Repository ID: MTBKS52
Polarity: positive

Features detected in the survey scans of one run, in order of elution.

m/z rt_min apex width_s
646.570 15.17 3.1e1 5
146.987 15.17 2.8e1 6
523.470 15.17 2.4e1 9
927.179 15.17 1.8e1 4
528.519 15.17 1.4e1 9
485.455 15.17 1.1e1 5
620.562 15.18 2.9e1 4
553.515 15.18 2.4e1 5
102.513 15.18 1.6e1 10
647.390 15.18 1.2e1 5
526.501 15.19 4.1e1 9
650.610 15.19 3.4e1 6
284.904 15.19 3.4e1 3
482.437 15.19 2.4e1 4
619.558 15.19 1.9e1 4
510.462 15.20 5.5e1 7
505.228 15.20 3.1e1 3
623.600 15.20 2.5e1 3
506.443 15.20 2.5e1 4
690.649 15.20 1.4e1 4
282.907 15.20 1.1e1 7
554.533 15.20 3.8e1 5
644.571 15.20 2.4e1 6
647.574 15.20 2.3e1 3
595.556 15.20 2.2e1 8
495.417 15.20 2.1e1 3
369.266 15.20 1.7e1 6
524.484 15.21 4.4e1 6
101.512 15.21 4.2e1 42
560.482 15.21 4.1e1 14
567.526 15.21 2.0e1 4
620.571 15.22 4.3e1 5
636.594 15.22 3.7e1 16
245.875 15.22 3.7e1 7
508.240 15.22 3.4e1 5
546.467 15.22 2.8e1 9
662.604 15.22 2.8e1 7
644.561 15.22 2.5e1 5
468.438 15.22 1.8e1 3
224.980 15.22 1.1e1 4
